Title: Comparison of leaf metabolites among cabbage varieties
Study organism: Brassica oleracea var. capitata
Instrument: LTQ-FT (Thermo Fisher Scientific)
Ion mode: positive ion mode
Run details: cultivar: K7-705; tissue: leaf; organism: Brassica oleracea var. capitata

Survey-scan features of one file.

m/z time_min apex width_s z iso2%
235.181 0.10 3.2e5 6 - -
378.035 0.10 1.2e5 16 - -
1361.267 0.10 6.9e4 12 - -
378.035 0.16 1.1e5 6 - -
810.417 0.18 9.2e5 12 2 -
308.001 0.18 9.1e5 12 - -
1101.700 0.18 4.0e5 12 - -
609.258 0.18 2.7e5 12 1 -
810.399 0.18 2.1e5 9 2 -
810.375 0.18 1.8e5 12 2 -
540.613 0.18 1.3e5 9 3 -
309.995 0.18 1.3e5 7 - -
376.037 0.18 1.2e5 12 - -
265.954 0.18 1.0e5 12 - -
818.415 0.18 1.0e5 12 2 -
1103.706 0.18 9.9e4 12 - -
609.303 0.18 8.6e4 12 - -
235.179 0.18 8.0e4 7 - -
641.271 0.18 4.7e4 12 - -
235.180 0.27 2.4e5 7 - -
308.002 0.32 2.7e5 8 - -
235.180 0.35 1.8e5 6 - -
609.281 0.47 2.1e6 9 1 6
810.416 0.47 9.3e5 9 2 -
308.001 0.47 9.3e5 7 1 -
235.180 0.47 3.6e5 20 1 -
311.995 0.47 2.4e5 9 1 7
810.399 0.47 1.6e5 9 2 -
376.038 0.47 1.4e5 9 1 76
311.001 0.47 1.3e5 9 - -
810.875 0.47 1.2e5 9 - -
265.954 0.47 1.0e5 9 - -
818.414 0.47 9.9e4 9 2 -
540.612 0.47 9.9e4 7 3 -
267.951 0.47 8.6e4 9 - -
811.376 0.47 5.2e4 9 - -
308.001 0.52 5.7e5 17 1 1
376.038 0.65 1.3e5 10 - -
311.001 0.65 1.2e5 10 - -
1102.703 0.72 3.2e5 10 - -
609.258 0.72 2.7e5 10 1 3
810.375 0.72 2.0e5 10 - -
307.998 0.72 1.8e5 12 1 57
307.994 0.72 1.2e5 9 1 83
540.612 0.72 8.9e4 10 - -
265.954 0.72 8.6e4 12 - -
309.004 0.74 1.1e5 10 - -
311.002 0.74 9.5e4 12 - -
376.039 0.74 9.0e4 6 - -
267.951 0.74 8.1e4 10 - -
376.038 0.92 1.1e5 11 1 -
609.281 0.95 3.7e6 10 1 6
308.001 0.95 1.5e6 10 1 87
810.418 0.95 1.5e6 10 2 -
235.181 0.95 5.3e5 10 1 -
609.271 0.95 4.8e5 9 1 2
376.038 0.95 2.1e5 16 1 91
810.401 0.95 2.0e5 10 2 -
540.614 0.95 1.8e5 7 3 -
818.416 0.95 1.5e5 10 2 -
265.954 0.95 1.3e5 10 - -
1101.671 0.95 1.3e5 18 - -
267.951 0.95 1.2e5 10 - -
625.278 0.95 1.1e5 10 1 -
236.184 0.95 1.0e5 21 - -
1361.270 0.95 7.9e4 10 1 -
1361.771 0.95 6.5e4 10 - -
312.998 0.95 6.4e4 10 - -
1123.651 0.95 4.8e4 22 1 -
641.272 0.95 4.7e4 10 - -
311.995 1.02 2.1e5 22 - -
311.001 1.10 1.1e5 9 - -
810.375 1.17 1.6e5 24 2 -
307.994 1.17 9.6e4 15 1 107
811.401 1.17 5.7e4 15 - -
308.001 1.22 9.5e5 8 1 11
376.040 1.22 1.3e5 10 - -
378.035 1.22 1.3e5 15 - -
311.001 1.22 1.2e5 5 - -
810.337 1.22 4.8e4 6 2 -
308.001 1.37 6.5e5 10 - -
810.417 1.45 9.1e5 13 1 4
308.000 1.45 8.8e5 6 1 17
1101.700 1.45 4.7e5 13 1 26
235.180 1.45 3.4e5 17 1 -
609.258 1.45 2.7e5 13 1 6
810.373 1.45 1.8e5 8 2 -
810.398 1.45 1.7e5 8 2 -
307.998 1.45 1.6e5 9 1 94
811.922 1.45 1.2e5 13 - -
307.994 1.45 1.1e5 8 1 95
311.001 1.45 1.1e5 18 - -
818.413 1.45 1.1e5 6 1 -
540.612 1.45 1.0e5 10 3 -
267.951 1.45 9.5e4 13 - -
265.954 1.45 9.4e4 12 - -
235.179 1.45 7.3e4 8 1 -
1115.057 1.45 5.0e4 13 1 -
1360.761 1.45 4.6e4 6 - -
308.001 1.55 7.8e5 9 1 6
376.038 1.55 1.4e5 15 - -
378.035 1.55 1.2e5 21 1 -
540.948 1.55 6.5e4 7 - -
1361.267 1.55 6.5e4 13 1 -
810.439 1.55 6.2e4 7 2 -
609.239 1.55 5.7e4 10 1 -
810.338 1.55 5.1e4 7 2 -
309.004 1.59 8.5e4 15 - -
311.002 1.59 7.9e4 7 - -
376.038 1.73 6.8e4 15 - -
810.399 1.98 2.9e5 10 2 -
810.374 1.98 2.7e5 13 2 -
540.612 1.98 2.6e5 10 3 -
307.998 1.98 2.4e5 8 - -
311.001 1.98 2.2e5 8 1 38
818.415 1.98 2.0e5 17 2 -
265.954 1.98 1.8e5 17 - -
607.266 1.98 7.6e4 22 1 -
641.271 1.98 7.3e4 11 1 -
1114.554 1.98 6.3e4 10 2 -
380.032 1.98 5.8e4 21 - -
834.409 1.98 5.7e4 11 2 -
311.992 1.98 5.5e4 8 1 66
609.281 2.00 4.3e6 11 1 5
810.417 2.00 1.7e6 21 2 -
308.001 2.00 1.6e6 13 1 84
1101.699 2.00 7.5e5 10 1 21
235.180 2.00 6.0e5 22 1 -
311.995 2.00 4.4e5 8 1 8
376.038 2.00 2.6e5 21 1 79
309.004 2.00 2.5e5 8 - -
311.001 2.00 2.3e5 16 1 37
625.276 2.00 1.8e5 10 1 -
267.951 2.00 1.7e5 10 - -
236.184 2.00 1.1e5 22 - -
1217.559 2.00 1.0e5 22 1 43
1118.725 2.00 9.7e4 21 1 30
1360.765 2.00 7.4e4 22 2 -
810.339 2.04 7.7e4 22 2 -
267.952 2.09 6.9e4 12 - -
811.380 2.16 5.1e4 20 - -
308.001 2.24 1.2e6 14 1 -
609.293 2.24 2.1e5 13 - -
378.036 2.24 2.0e5 28 - -
311.001 2.24 1.7e5 11 - -
1101.670 2.24 1.4e5 13 1 -
541.283 2.24 5.7e4 16 - -
376.039 2.28 1.3e5 6 - -
309.005 2.33 6.5e4 12 - -
376.038 2.35 1.0e5 5 - -
267.951 2.35 6.0e4 11 - -
308.001 2.55 4.5e5 12 - -
311.001 2.58 1.0e5 8 - -
376.038 2.58 9.6e4 26 - -
378.035 2.58 8.8e4 24 - -
265.954 2.58 7.5e4 10 - -
810.438 2.58 6.7e4 6 - -
540.613 2.58 5.8e4 6 3 -
810.339 2.58 4.6e4 5 1 -
235.180 3.02 1.4e5 34 1 -
376.039 3.05 4.8e4 16 - -
235.180 3.56 2.0e5 11 - -
311.995 3.56 7.9e4 6 1 7
376.038 3.56 5.4e4 13 - -
810.399 3.69 9.7e4 7 2 -
810.874 3.69 7.2e4 7 - -
378.035 3.69 6.3e4 44 - -
311.001 3.69 5.5e4 8 - -
308.002 3.72 2.1e5 8 1 -
609.293 3.77 6.9e4 17 - -
309.004 3.77 5.3e4 9 - -
235.180 3.80 2.0e5 29 1 -
311.995 3.80 1.0e5 12 1 -
609.270 3.87 1.1e5 21 - -
376.038 3.98 7.3e4 18 - -
309.995 3.98 5.9e4 9 - -
309.004 3.98 5.8e4 26 - -
311.995 4.11 5.5e4 7 - -
235.180 4.42 1.3e5 29 1 -
308.002 4.59 1.9e5 9 1 -
376.039 4.97 5.0e4 10 1 5
235.180 5.11 1.8e5 13 1 -
311.001 5.11 4.7e4 24 1 -
311.995 5.15 8.8e4 35 - -
307.998 5.15 5.9e4 16 - -
378.035 5.15 5.3e4 26 - -
235.180 5.40 1.5e5 16 - -
810.417 5.48 6.9e5 15 2 -
308.001 5.48 5.8e5 9 1 82
610.284 5.48 3.7e5 19 - -
235.180 5.48 2.6e5 6 1 -
311.995 5.48 1.5e5 19 1 7
376.038 5.48 9.9e4 11 1 75
818.415 5.48 7.1e4 15 2 -
265.954 5.48 5.4e4 12 - -
267.951 5.48 5.4e4 8 - -
625.277 5.48 4.9e4 17 1 -
376.039 5.56 6.9e4 7 - -
308.000 5.63 3.8e5 9 - -
236.184 5.66 4.6e4 21 - -
